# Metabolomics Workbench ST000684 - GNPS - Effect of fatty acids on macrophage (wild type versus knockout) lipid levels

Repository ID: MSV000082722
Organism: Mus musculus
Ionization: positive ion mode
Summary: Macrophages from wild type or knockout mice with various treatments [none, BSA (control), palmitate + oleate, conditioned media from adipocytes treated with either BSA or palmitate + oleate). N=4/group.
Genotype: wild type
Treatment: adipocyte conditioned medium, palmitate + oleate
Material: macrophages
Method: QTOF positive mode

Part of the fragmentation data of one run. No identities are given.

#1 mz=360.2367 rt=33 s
m/z,RelativeIntensity
163.0752,100
325.2339,36
343.1541,26
105.0345,23
325.2052,22
343.2037,18
293.2122,18
301.1443,15
279.1697,14
307.2280,13
311.1805,12
293.1740,12
343.2355,12
222.1444,9

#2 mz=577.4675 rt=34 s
m/z,RelativeIntensity
202.2159,100
577.4689,61
142.1577,7
517.1776,3
146.1573,2
376.2628,2

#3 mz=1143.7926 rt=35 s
m/z,RelativeIntensity
393.2845,100
768.5370,88
376.2579,56
751.5099,34
1143.7892,25

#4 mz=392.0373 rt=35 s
m/z,RelativeIntensity
376.2582,100
375.2448,85
149.0224,43
150.0307,30
374.2550,24
357.1904,20
357.2666,15
57.0721,14
343.2509,13
279.1739,10
343.1712,10
139.0723,8
325.1895,8
308.2041,8

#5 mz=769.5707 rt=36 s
m/z,RelativeIntensity
376.2585,100
377.2621,99
394.2890,86
393.2852,83
752.5141,33

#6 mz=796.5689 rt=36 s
m/z,RelativeIntensity
421.3175,100
376.2580,39
796.5653,14
410.1709,3

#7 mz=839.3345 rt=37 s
m/z,RelativeIntensity
464.3683,100
463.3655,86
453.1684,54
425.1371,15
839.3418,12
88.1120,3

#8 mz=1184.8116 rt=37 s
m/z,RelativeIntensity
434.3123,100
809.5657,40
1184.8229,23

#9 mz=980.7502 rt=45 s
m/z,RelativeIntensity
605.4987,100
230.2469,17
980.7596,12

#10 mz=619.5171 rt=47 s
m/z,RelativeIntensity
230.2490,100
619.5151,100
231.2516,9
341.2158,5
390.2650,4
602.3735,4
341.1875,4
244.2636,4
244.2491,3
559.2535,2

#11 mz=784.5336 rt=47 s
m/z,RelativeIntensity
376.2595,100
393.2845,72
784.5264,36
392.2543,33
767.5048,15
374.2456,3
409.2802,3
599.5027,3
308.1938,2
230.2461,2

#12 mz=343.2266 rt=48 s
m/z,RelativeIntensity
343.2270,100
163.0735,67
302.1428,25
105.0336,21
325.2153,17
230.2450,9
301.1374,9
59.0619,8
283.1831,7
327.0735,6
231.2433,5
307.2764,5
280.1934,5
327.0141,4
